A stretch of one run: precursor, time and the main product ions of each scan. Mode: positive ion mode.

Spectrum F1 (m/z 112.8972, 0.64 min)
45.053 <36.2>
70.065 <6.7>
72.044 <52.6>
86.071 <100.0>

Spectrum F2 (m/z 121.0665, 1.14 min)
51.023 <3.7>
61.039 <100.0>
65.038 <29.2>
77.039 <3.3>
88.023 <3.2>
92.050 <29.6>
105.045 <3.5>
106.065 <10.6>
107.073 <78.6>
108.076 <5.5>

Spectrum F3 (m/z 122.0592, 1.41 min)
51.023 <4.8>
56.965 <3.7>
61.040 <100.0>
65.038 <6.0>
88.023 <5.3>
92.049 <6.0>
103.054 <3.2>
107.073 <11.7>

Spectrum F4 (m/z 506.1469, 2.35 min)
124.050 <3.3>
132.044 <70.5>
133.048 <6.5>
150.055 <38.8>
151.059 <3.0>
181.072 <100.0>
182.076 <8.3>

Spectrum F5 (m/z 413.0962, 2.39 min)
121.028 <5.1>
181.072 <16.8>
218.043 <100.0>
219.045 <12.2>

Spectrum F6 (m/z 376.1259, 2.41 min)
121.028 <19.0>
124.050 <26.9>
142.061 <2.3>
181.072 <100.0>
182.075 <7.7>
196.060 <2.1>

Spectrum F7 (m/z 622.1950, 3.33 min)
146.060 <3.0>
159.092 <2.6>
188.071 <84.2>
189.074 <10.0>
205.097 <100.0>
206.043 <2.9>
206.101 <9.8>
227.079 <10.4>
409.186 <3.5>

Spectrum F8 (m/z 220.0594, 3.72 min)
56.965 <27.1>
67.981 <7.6>
77.039 <15.8>
95.050 <15.2>
105.034 <100.0>
106.038 <9.4>
174.023 <7.8>
192.033 <5.7>

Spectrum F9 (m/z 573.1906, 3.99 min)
265.092 <26.1>
287.102 <7.4>
307.086 <5.0>
309.082 <100.0>
310.087 <13.3>
553.187 <16.5>
554.188 <7.2>

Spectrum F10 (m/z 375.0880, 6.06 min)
121.102 <4.6>
198.053 <100.0>
199.022 <6.9>
199.057 <10.9>

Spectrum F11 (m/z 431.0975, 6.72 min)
85.028 <7.1>
255.065 <100.0>
256.068 <13.1>
431.097 <20.3>

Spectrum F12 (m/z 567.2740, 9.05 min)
371.221 <8.7>
391.245 <100.0>
392.249 <24.2>
393.249 <5.0>
567.276 <94.9>

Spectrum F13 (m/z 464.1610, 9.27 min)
287.125 <58.0>
288.131 <10.2>
290.176 <18.9>
464.161 <100.0>

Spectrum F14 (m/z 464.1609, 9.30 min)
287.126 <66.2>
288.129 <14.3>
290.176 <11.0>
464.163 <100.0>

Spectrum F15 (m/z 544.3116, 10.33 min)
135.043 <4.1>
141.019 <6.8>
199.021 <15.2>
297.222 <5.5>
315.233 <9.7>
365.099 <11.1>
366.102 <23.5>
367.104 <5.1>
541.130 <15.5>
542.134 <100.0>

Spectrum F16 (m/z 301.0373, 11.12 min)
67.054 <4.2>
69.069 <5.0>
85.028 <14.3>
93.070 <4.9>
95.086 <4.3>
105.033 <5.9>
123.044 <100.0>
124.048 <4.9>
130.049 <4.1>
203.001 <34.8>

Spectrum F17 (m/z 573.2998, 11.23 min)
61.039 <100.0>
273.221 <9.0>
319.227 <19.8>
320.230 <4.5>
359.222 <10.7>
379.260 <22.4>
380.265 <6.1>
535.253 <13.4>
571.143 <6.4>
573.308 <4.6>

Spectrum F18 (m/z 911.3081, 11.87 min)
251.129 <8.5>
269.138 <8.0>
291.121 <44.2>
292.125 <7.4>
431.245 <5.1>
467.153 <100.0>
468.155 <23.8>
469.161 <5.3>

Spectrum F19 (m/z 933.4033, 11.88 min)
291.119 <26.5>
292.124 <4.1>
467.151 <100.0>
468.154 <19.7>
469.158 <5.6>

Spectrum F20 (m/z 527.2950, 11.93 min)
61.040 <46.6>
141.018 <9.6>
199.022 <16.2>
217.032 <7.5>
255.210 <13.2>
273.223 <18.0>
291.230 <5.0>
313.214 <6.3>
489.246 <100.0>
490.248 <15.5>

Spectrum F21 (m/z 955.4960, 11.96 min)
199.022 <4.3>
273.221 <2.9>
313.213 <5.0>
484.288 <4.4>
485.294 <4.2>
486.294 <3.0>
489.244 <100.0>
490.248 <28.3>
491.252 <5.7>
955.499 <14.8>

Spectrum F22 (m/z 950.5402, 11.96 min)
141.018 <8.3>
255.211 <13.8>
273.221 <53.3>
274.225 <13.0>
291.232 <27.7>
431.240 <20.5>
449.254 <14.1>
484.289 <100.0>
485.293 <24.3>
489.245 <64.0>

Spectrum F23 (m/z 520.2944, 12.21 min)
95.085 <15.5>
163.000 <19.8>
199.021 <79.1>
217.033 <17.2>
518.245 <12.7>
520.295 <100.0>

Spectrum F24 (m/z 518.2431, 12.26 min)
121.101 <10.2>
181.011 <7.9>
199.021 <100.0>
200.025 <7.3>
217.032 <3.3>
301.216 <5.1>
341.208 <57.6>
342.213 <11.6>
359.219 <11.2>
518.244 <85.4>

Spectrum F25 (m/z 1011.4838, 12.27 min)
199.021 <12.6>
319.227 <4.3>
341.208 <8.0>
512.285 <8.5>
513.288 <8.2>
514.290 <3.6>
517.240 <100.0>
518.244 <33.7>
519.247 <6.2>
1011.489 <14.1>

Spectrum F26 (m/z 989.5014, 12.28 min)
273.221 <12.3>
301.216 <45.3>
302.220 <10.2>
319.227 <100.0>
320.230 <20.7>
495.259 <10.0>
619.434 <14.1>
637.446 <49.5>
638.449 <22.1>
813.475 <10.1>

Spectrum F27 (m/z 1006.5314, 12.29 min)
194.066 <10.5>
301.217 <18.6>
319.227 <33.1>
320.230 <8.1>
336.253 <8.2>
512.285 <100.0>
513.288 <34.1>
514.291 <5.6>
517.241 <52.1>
518.245 <6.3>

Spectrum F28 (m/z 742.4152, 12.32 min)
135.117 <2.7>
153.127 <9.3>
171.138 <3.8>
231.142 <69.9>
232.145 <10.2>
233.139 <3.5>
248.168 <100.0>
249.172 <13.4>
250.165 <4.5>

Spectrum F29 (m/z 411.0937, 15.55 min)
411.094 <100.0>

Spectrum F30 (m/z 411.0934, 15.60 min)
411.093 <100.0>

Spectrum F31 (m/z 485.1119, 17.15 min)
485.112 <100.0>

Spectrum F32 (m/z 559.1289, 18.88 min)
73.047 <1.6>
75.044 <0.5>
223.063 <1.0>
225.062 <1.0>
286.008 <0.5>
301.062 <0.6>
373.098 <1.2>
374.100 <1.0>
559.131 <100.0>

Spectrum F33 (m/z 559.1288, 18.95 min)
73.047 <1.2>
223.065 <1.0>
373.100 <1.4>
559.130 <100.0>

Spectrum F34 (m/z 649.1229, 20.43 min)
649.124 <100.0>

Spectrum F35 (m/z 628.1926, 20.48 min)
73.047 <64.1>
223.064 <60.2>
285.010 <22.3>
299.062 <21.9>
355.071 <61.9>
356.070 <19.7>
371.102 <100.0>
372.102 <36.1>
373.099 <20.3>
445.120 <29.4>

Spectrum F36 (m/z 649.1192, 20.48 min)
649.123 <100.0>

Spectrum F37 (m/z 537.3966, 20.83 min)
64.978 <4.3>
282.281 <4.2>
537.394 <100.0>

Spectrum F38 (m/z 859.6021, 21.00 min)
413.267 <71.5>
414.269 <21.4>
415.273 <4.0>
469.329 <100.0>
470.334 <33.8>
471.337 <5.2>

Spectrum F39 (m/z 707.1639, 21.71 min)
373.099 <2.6>
707.167 <100.0>

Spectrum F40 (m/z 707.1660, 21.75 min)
73.047 <0.9>
223.064 <1.7>
355.073 <1.0>
356.073 <1.1>
357.070 <1.8>
371.102 <0.9>
372.104 <1.2>
373.100 <1.5>
447.119 <1.3>
707.170 <100.0>

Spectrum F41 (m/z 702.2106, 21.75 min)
73.047 <54.1>
223.064 <66.8>
299.062 <29.1>
355.070 <100.0>
356.071 <30.7>
359.028 <33.2>
371.102 <95.0>
372.102 <33.7>
429.089 <31.1>
445.120 <64.0>

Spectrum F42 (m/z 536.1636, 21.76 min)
73.047 <82.8>
147.066 <42.7>
149.045 <68.2>
167.056 <29.2>
281.052 <85.3>
299.062 <100.0>
503.108 <74.1>
504.110 <35.2>
519.138 <40.3>
536.167 <33.1>

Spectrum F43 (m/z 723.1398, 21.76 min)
723.141 <100.0>

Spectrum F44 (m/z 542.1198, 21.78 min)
73.047 <9.5>
301.058 <15.1>
507.104 <13.4>
542.122 <100.0>

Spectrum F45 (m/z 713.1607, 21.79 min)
710.166 <58.9>
711.164 <100.0>
713.163 <12.6>

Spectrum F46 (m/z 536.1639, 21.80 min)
73.047 <89.8>
147.066 <55.2>
149.045 <86.4>
167.056 <26.6>
281.052 <89.3>
299.062 <96.8>
503.108 <100.0>
504.109 <43.6>
519.139 <46.7>
536.165 <39.6>

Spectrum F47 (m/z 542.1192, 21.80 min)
64.978 <7.2>
73.047 <11.6>
283.050 <10.8>
301.058 <7.3>
506.106 <10.3>
507.102 <11.4>
523.137 <6.6>
542.123 <100.0>

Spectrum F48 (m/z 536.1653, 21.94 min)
73.047 <89.7>
147.066 <53.5>
149.045 <85.2>
167.056 <31.1>
281.051 <100.0>
299.062 <98.6>
503.108 <91.7>
504.108 <40.1>
519.139 <43.5>
536.165 <39.1>

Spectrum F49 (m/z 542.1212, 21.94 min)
64.977 <6.7>
73.047 <9.0>
283.049 <9.1>
301.059 <9.1>
506.105 <6.2>
507.103 <11.4>
523.141 <5.9>
542.121 <100.0>

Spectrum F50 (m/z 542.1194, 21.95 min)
64.978 <4.9>
73.047 <10.5>
149.044 <5.7>
283.047 <6.7>
300.065 <6.6>
301.062 <7.3>
506.106 <6.5>
507.106 <8.4>
540.164 <5.9>
542.122 <100.0>

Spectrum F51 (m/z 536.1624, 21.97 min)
73.047 <87.6>
147.066 <53.4>
149.045 <71.0>
167.056 <32.6>
281.052 <90.5>
299.062 <100.0>
503.108 <86.3>
504.108 <37.2>
519.138 <46.9>
536.166 <29.4>

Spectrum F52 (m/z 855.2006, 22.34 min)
355.071 <2.3>
356.073 <2.7>
357.068 <3.5>
371.102 <2.2>
372.103 <2.0>
373.103 <1.7>
447.124 <1.8>
852.250 <2.5>
853.252 <2.0>
855.205 <100.0>

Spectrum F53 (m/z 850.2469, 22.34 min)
223.064 <21.4>
355.070 <100.0>
356.070 <30.5>
357.069 <21.4>
359.027 <18.1>
371.101 <73.6>
372.103 <30.3>
429.088 <26.1>
445.120 <34.7>
850.244 <19.5>

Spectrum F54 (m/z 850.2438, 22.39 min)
223.065 <22.2>
355.070 <100.0>
356.070 <29.0>
359.028 <17.1>
371.101 <62.8>
372.102 <24.7>
429.088 <26.0>
445.120 <39.7>
446.122 <18.2>
850.246 <30.6>

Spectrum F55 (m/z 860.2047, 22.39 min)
856.209 <2.8>
857.204 <100.0>
858.204 <97.9>
860.204 <22.5>

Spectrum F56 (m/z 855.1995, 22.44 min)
223.065 <1.2>
355.070 <2.3>
356.070 <1.8>
357.069 <2.7>
371.101 <2.1>
372.103 <1.6>
373.100 <1.3>
852.250 <2.9>
853.249 <1.9>
855.204 <100.0>

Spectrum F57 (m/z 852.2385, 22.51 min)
223.063 <32.1>
281.052 <21.1>
355.070 <100.0>
356.072 <33.5>
357.067 <24.4>
371.102 <60.3>
429.089 <24.4>
445.121 <29.5>
850.250 <29.2>
852.249 <26.6>

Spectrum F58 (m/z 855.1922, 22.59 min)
223.064 <62.7>
355.069 <100.0>
356.069 <78.7>
357.071 <88.0>
371.100 <61.5>
372.103 <52.4>
373.100 <68.7>
852.242 <60.8>
853.248 <57.0>

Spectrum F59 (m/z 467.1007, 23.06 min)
329.172 <5.2>
432.086 <6.0>
467.102 <100.0>

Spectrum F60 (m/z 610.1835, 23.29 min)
73.047 <78.3>
91.058 <18.7>
147.066 <20.4>
149.045 <27.3>
221.084 <28.4>
266.999 <23.4>
299.061 <20.6>
355.070 <91.7>
356.071 <22.5>
610.183 <100.0>

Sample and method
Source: Homo sapiens
Instrument: impact II
Preparation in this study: Standard mixture and urine analysed by reversed-phase LC, positive electrospray ionization, Bruker impact II QTOF, data-dependent acquisition; high and low sample amounts, triplicate injections.
Material: urine
Dose: High concentration
Method: reversed-phase, positive mode
Dataset: MetaboLights MTBLS1572 - GNPS Comparison of Full-Scan, Data-Dependent, and Data-Independent Acquisition Modes in Liquid Chromatography-Mass Spectrometry Based Untargeted Metabolomics.
Accession: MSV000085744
